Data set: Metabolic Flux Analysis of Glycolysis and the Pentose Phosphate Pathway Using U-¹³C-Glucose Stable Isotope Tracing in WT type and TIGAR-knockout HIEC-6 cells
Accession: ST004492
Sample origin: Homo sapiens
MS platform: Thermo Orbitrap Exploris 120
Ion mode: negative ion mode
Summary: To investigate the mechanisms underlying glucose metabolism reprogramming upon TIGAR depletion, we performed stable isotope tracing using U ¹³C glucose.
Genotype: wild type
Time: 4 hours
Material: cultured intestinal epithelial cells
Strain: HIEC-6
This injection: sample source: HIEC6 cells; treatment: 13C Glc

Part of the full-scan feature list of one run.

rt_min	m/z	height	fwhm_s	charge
0.02	159.9392	5.5e5	2	-
0.02	114.9342	5.0e5	2	-
0.06	114.9493	2.5e5	5	-
0.06	99.9259	2.0e5	1	-
0.06	141.0169	1.3e6	2	-
0.06	117.9287	1.2e6	1	-
0.06	159.9392	5.7e5	2	-
0.06	144.8664	2.2e5	7	-
0.06	146.9659	6.6e5	1	-
0.07	114.9341	5.1e5	2	-
0.07	92.9280	3.0e5	4	-
0.08	142.9249	3.7e5	4	-
0.08	101.0608	1.9e5	2	-
0.09	117.9287	1.2e6	3	-
0.09	114.9341	5.2e5	2	-
0.10	234.9758	1.0e6	13	-
0.11	194.9058	1.7e6	2	-
0.11	141.0169	1.4e6	3	-
0.11	101.0608	2.0e5	3	1
0.13	194.9058	1.7e6	4	-
0.13	117.9287	1.2e6	3	-
0.13	146.9660	7.1e5	5	-
0.13	92.9280	2.7e5	4	-
0.14	154.9474	1.9e5	7	-
0.14	172.9579	1.7e5	17	-
0.15	159.9392	5.9e5	7	-
0.15	92.9280	2.8e5	1	-
0.15	144.8664	1.9e5	11	-
0.16	141.0169	1.3e6	5	-
0.16	165.8373	5.5e5	8	-
0.18	168.9894	7.8e5	2	-
0.18	146.9660	6.8e5	2	-
0.19	117.9287	1.1e6	2	-
0.19	142.9250	3.5e5	5	-
0.20	92.9280	2.6e5	1	-
0.20	159.9392	5.0e5	1	-
0.21	116.9725	2.4e5	4	-
0.22	114.9493	2.7e5	13	-
0.23	118.9269	3.0e5	5	-
0.23	92.9280	2.5e5	2	-
0.24	117.9287	1.1e6	3	-
0.24	146.9660	7.1e5	4	-
0.24	114.9341	5.5e5	10	-
0.24	159.9392	5.4e5	5	-
0.24	165.8373	4.6e5	1	-
0.25	92.9280	2.6e5	1	-
0.26	117.9287	1.1e6	1	-
0.27	119.9470	5.0e5	3	-
0.27	165.8373	4.8e5	1	-
0.28	117.9287	1.1e6	2	-
0.28	146.9660	7.2e5	4	-
0.28	116.9725	2.3e5	2	-
0.28	168.9894	8.3e5	7	-
0.28	118.9269	2.9e5	3	-
0.29	119.9470	5.1e5	4	-
0.29	92.9280	3.0e5	2	-
0.29	154.9474	2.4e5	10	-
0.30	114.9341	4.9e5	1	-
0.31	116.9725	2.3e5	4	-
0.31	114.9341	5.0e5	2	-
0.32	94.9251	1.9e5	4	-
0.32	146.9660	6.6e5	3	-
0.32	116.9307	1.6e5	4	-
0.33	159.9392	6.2e5	2	-
0.34	118.9269	3.6e5	3	-
0.34	117.9287	1.3e6	4	-
0.34	433.1405	3.2e5	2	1
0.35	141.0169	1.7e6	20	-
0.35	234.9758	1.4e6	27	-
0.35	388.1554	7.8e5	2	1
0.35	489.2776	5.5e5	2	1
0.35	91.0221	4.4e5	2	-
0.35	165.0409	4.3e5	2	-
0.35	343.1703	2.6e5	2	-
0.35	555.2856	2.5e5	2	-
0.35	443.2477	1.9e5	2	1
0.35	135.8948	1.1e6	7	-
0.35	160.9358	1.1e6	1	-
0.35	865.5024	5.9e5	2	1
0.35	860.5344	5.4e5	2	1
0.35	483.2225	4.7e5	2	1
0.35	434.2660	4.5e5	2	1
0.35	567.2857	4.4e5	2	1
0.35	819.5182	3.9e5	2	1
0.35	205.1598	3.1e5	2	-
0.35	393.2778	2.4e5	2	-
0.35	848.5348	2.1e5	2	1
0.35	211.9292	2.1e5	11	-
0.36	455.1913	9.6e5	2	1
0.36	410.2215	5.4e5	2	-
0.36	297.0471	3.2e5	3	-
0.36	250.1449	3.1e5	3	-
0.36	585.2080	2.6e5	2	-
0.36	427.2005	2.6e5	1	-
0.36	367.2311	2.4e5	2	-
0.36	529.1202	2.0e5	1	-
0.36	404.1504	1.9e5	2	-
0.36	412.2186	1.9e5	1	-
0.36	839.4864	1.7e5	2	1
0.36	194.9058	1.7e6	2	-
0.36	117.9287	1.5e6	4	-
0.36	163.8403	1.5e6	2	-
0.36	165.8373	1.4e6	3	-
0.36	114.9341	8.2e5	4	-
0.36	301.1661	4.5e5	2	-
0.36	132.9002	4.4e5	7	-
0.36	144.8664	4.2e5	2	-
0.36	167.8344	4.0e5	3	-
0.36	277.1660	3.8e5	2	-
0.36	146.8634	2.9e5	3	-
0.36	85.0043	2.6e5	36	-
0.36	449.1737	2.6e5	2	-
0.36	454.1949	2.5e5	2	-
0.36	192.8563	2.4e5	3	-
0.36	841.5023	1.9e5	2	1
0.37	309.2799	7.6e5	3	1
0.37	224.0280	7.0e5	8	-
0.37	658.5165	6.5e5	1	1
0.37	118.9269	4.3e5	13	-
0.37	190.8593	4.1e5	2	-
0.37	137.8919	3.4e5	6	-
0.37	353.2158	2.7e5	3	-
0.37	397.1584	2.3e5	1	-
0.37	424.1775	1.7e5	1	-
0.37	613.5413	7.3e5	2	-
0.37	297.2799	5.5e5	2	-
0.37	407.1873	5.4e5	3	-
0.37	211.1340	5.3e5	2	-
0.37	225.0252	4.8e5	7	-
0.37	99.9258	4.7e5	4	-
0.37	295.2642	4.2e5	2	-
0.37	697.4685	3.2e5	2	-
0.37	589.5182	3.1e5	1	-
0.37	383.1894	2.9e5	3	-
0.37	240.0592	2.7e5	3	-
0.37	421.2031	2.6e5	2	-
0.37	447.2703	2.5e5	3	-
0.37	383.1429	2.4e5	2	-
0.37	641.5724	2.3e5	1	1
0.37	458.2082	2.3e5	3	-
0.37	115.9207	2.1e5	4	-
0.37	239.0673	1.8e5	1	-
0.38	363.2516	1.8e6	3	1
0.38	239.0597	1.3e6	4	-
0.38	630.4850	8.3e5	2	1
0.38	585.5098	7.3e5	2	1
0.38	669.4369	5.2e5	2	1
0.38	307.2643	3.8e5	2	-
0.38	395.2439	3.8e5	4	-
0.38	413.1968	3.4e5	3	-
0.38	656.5007	3.1e5	2	-
0.38	381.2411	3.0e5	3	-
0.38	459.2276	2.7e5	3	-
0.38	289.0872	2.3e5	2	-
0.38	179.1078	2.3e5	1	-
0.38	167.1442	2.1e5	2	-
0.38	309.1745	4.7e5	2	-
0.38	410.1619	4.2e5	3	-
0.38	73.0295	4.0e5	9	-
0.38	431.1947	4.0e5	3	-
0.38	411.0939	3.5e5	3	-
0.38	224.0317	3.3e5	5	-
0.38	607.1728	2.6e5	2	-
0.38	373.0452	2.5e5	3	-
0.38	331.2643	2.3e5	4	-
0.38	890.5911	2.3e5	1	-
0.38	381.1737	2.0e5	2	-
0.38	369.1272	1.9e5	3	-
0.38	183.0115	1.7e5	1	-
0.38	611.5253	1.6e5	2	-
0.38	293.1799	1.2e6	2	-
0.38	201.0710	9.4e5	3	-
0.38	341.2696	9.2e5	3	1
0.38	561.4864	8.2e5	2	1
0.38	277.2173	8.2e5	3	1
0.38	155.0270	7.5e5	1	-
0.38	864.5757	5.4e5	2	-
0.38	419.2391	4.9e5	4	-
0.38	353.2003	4.1e5	2	-
0.38	794.5329	3.0e5	4	-
0.38	409.2360	2.6e5	2	-
0.38	70.8164	2.3e5	2	-
0.38	225.1496	2.0e5	2	-
0.38	596.5256	2.0e5	2	-
0.38	361.2361	1.9e5	4	-
0.38	199.1340	1.8e5	2	-
0.39	844.6075	1.4e6	4	1
0.39	840.5761	1.2e6	3	1
0.39	533.4549	1.2e6	2	1
0.39	866.5916	1.0e6	4	-
0.39	788.5447	6.5e5	3	1
0.39	559.4707	6.3e5	2	1
0.39	830.5917	4.5e5	1	-
0.39	212.0751	4.5e5	2	-
0.39	355.1582	4.4e5	4	-
0.39	393.1716	4.3e5	3	-
0.39	193.0866	4.1e5	1	-
0.39	171.1027	3.8e5	3	-
0.39	450.3588	3.6e5	3	-
0.39	183.0117	3.6e5	1	-
